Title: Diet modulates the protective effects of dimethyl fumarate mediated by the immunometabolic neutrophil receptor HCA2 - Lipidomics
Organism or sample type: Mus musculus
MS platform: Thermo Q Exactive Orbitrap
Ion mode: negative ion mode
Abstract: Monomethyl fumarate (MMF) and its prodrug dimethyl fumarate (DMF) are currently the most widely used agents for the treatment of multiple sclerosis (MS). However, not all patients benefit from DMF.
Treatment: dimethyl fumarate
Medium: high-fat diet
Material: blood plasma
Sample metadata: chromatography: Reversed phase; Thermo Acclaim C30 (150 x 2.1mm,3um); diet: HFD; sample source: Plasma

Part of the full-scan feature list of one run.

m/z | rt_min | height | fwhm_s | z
585.351 | 3.97 | 3.2e5 | 14 | -
465.357 | 3.97 | 2.7e5 | 11 | -
2291.398 | 3.97 | 2.4e5 | 8 | -
2196.407 | 3.97 | 2.1e5 | 16 | -
405.189 | 3.97 | 1.9e5 | 28 | -
437.266 | 3.97 | 1.9e5 | 14 | -
1221.679 | 3.97 | 1.7e5 | 14 | -
1459.710 | 3.97 | 1.7e5 | 14 | -
311.168 | 3.97 | 1.4e5 | 25 | -
1135.750 | 4.02 | 7.8e5 | 10 | 1
1061.678 | 4.02 | 6.6e5 | 13 | -
1641.099 | 4.02 | 5.4e5 | 11 | 1
509.288 | 4.02 | 5.1e5 | 13 | -
1175.685 | 4.02 | 3.8e5 | 13 | 1
1659.109 | 4.02 | 3.2e5 | 8 | 1
1673.045 | 4.02 | 3.1e5 | 14 | 1
610.371 | 4.02 | 2.9e5 | 10 | -
1031.705 | 4.02 | 2.8e5 | 8 | -
1063.690 | 4.02 | 2.8e5 | 10 | -
652.323 | 4.02 | 2.8e5 | 14 | -
309.279 | 4.02 | 2.7e5 | 13 | -
2129.419 | 4.02 | 2.7e5 | 10 | -
568.720 | 4.02 | 2.1e5 | 17 | -
1108.715 | 4.02 | 1.7e5 | 19 | -
567.996 | 4.02 | 1.7e5 | 10 | -
463.283 | 4.02 | 1.7e5 | 8 | -
1699.051 | 4.02 | 1.6e5 | 14 | -
1527.033 | 4.06 | 5.6e5 | 11 | 1
1149.683 | 4.06 | 4.3e5 | 22 | -
1595.023 | 4.06 | 4.3e5 | 14 | -
2051.395 | 4.06 | 3.8e5 | 11 | -
1700.058 | 4.06 | 3.7e5 | 13 | 1
1203.739 | 4.06 | 3.2e5 | 22 | 1
1173.728 | 4.06 | 2.8e5 | 13 | -
1727.101 | 4.06 | 2.7e5 | 13 | 1
867.359 | 4.06 | 2.7e5 | 22 | -
1185.729 | 4.06 | 2.5e5 | 14 | -
1390.720 | 4.06 | 2.5e5 | 13 | 1
1151.683 | 4.06 | 2.3e5 | 20 | -
1243.668 | 4.06 | 2.1e5 | 20 | 1
1697.090 | 4.06 | 1.6e5 | 19 | -
1742.038 | 4.06 | 1.6e5 | 11 | -
1071.660 | 4.09 | 6.2e5 | 6 | 1
1819.046 | 4.09 | 5.8e5 | 22 | -
1296.689 | 4.09 | 5.7e5 | 24 | -
1162.721 | 4.09 | 3.5e5 | 14 | -
421.332 | 4.09 | 3.3e5 | 21 | -
1768.044 | 4.09 | 2.4e5 | 16 | -
1271.724 | 4.09 | 2.4e5 | 22 | -
1663.008 | 4.09 | 1.8e5 | 8 | -
1218.672 | 4.09 | 1.7e5 | 8 | 1
1241.714 | 4.09 | 1.7e5 | 22 | 1
538.419 | 4.09 | 1.5e5 | 15 | -
816.539 | 4.09 | 1.4e5 | 22 | -
548.296 | 4.14 | 5.1e5 | 16 | 1
1139.648 | 4.14 | 3.3e5 | 8 | 1
361.163 | 4.14 | 2.8e5 | 27 | 1
1285.657 | 4.14 | 1.8e5 | 6 | -
626.322 | 4.14 | 1.7e5 | 9 | -
713.129 | 4.14 | 1.4e5 | 6 | -
662.365 | 4.14 | 1.4e5 | 8 | -
1312.672 | 4.14 | 1.3e5 | 6 | -
1339.711 | 4.14 | 1.2e5 | 8 | -
772.325 | 4.16 | 6.1e5 | 11 | 1
279.233 | 4.16 | 4.0e5 | 8 | 1
840.313 | 4.16 | 3.6e5 | 9 | -
293.175 | 4.16 | 2.2e5 | 27 | -
517.391 | 4.16 | 1.6e5 | 46 | -
349.242 | 4.16 | 1.1e5 | 6 | -
720.312 | 4.16 | 1.1e5 | 9 | -
684.273 | 4.16 | 9.6e4 | 6 | -
364.211 | 4.16 | 9.4e4 | 5 | -
830.285 | 4.16 | 8.5e4 | 8 | -
1003.336 | 4.16 | 6.9e4 | 6 | -
1006.561 | 4.16 | 6.4e4 | 5 | -
721.326 | 4.16 | 6.0e4 | 5 | -
924.274 | 4.16 | 4.9e4 | 8 | -
1071.322 | 4.16 | 4.3e4 | 6 | -
563.432 | 4.16 | 4.0e4 | 8 | -
764.295 | 4.16 | 3.9e4 | 6 | -
653.340 | 4.16 | 3.9e4 | 6 | -
825.109 | 4.19 | 3.9e5 | 8 | 1
908.301 | 4.19 | 2.5e5 | 11 | 1
976.289 | 4.19 | 1.8e5 | 8 | 1
952.328 | 4.19 | 9.5e4 | 8 | 1
1044.277 | 4.19 | 8.6e4 | 9 | 1
620.394 | 4.19 | 8.4e4 | 9 | -
560.374 | 4.19 | 6.8e4 | 9 | -
884.341 | 4.19 | 6.2e4 | 8 | -
966.260 | 4.19 | 5.9e4 | 6 | -
1020.316 | 4.19 | 5.8e4 | 8 | -
990.306 | 4.19 | 4.9e4 | 21 | -
820.249 | 4.19 | 4.5e4 | 5 | -
1088.303 | 4.19 | 4.0e4 | 9 | -
1093.307 | 4.19 | 3.9e4 | 6 | -
441.204 | 4.22 | 1.1e5 | 6 | 1
443.315 | 4.22 | 9.9e4 | 14 | 1
797.114 | 4.22 | 5.4e4 | 8 | -
1112.264 | 4.22 | 4.9e4 | 9 | -
399.238 | 4.24 | 7.4e4 | 11 | -
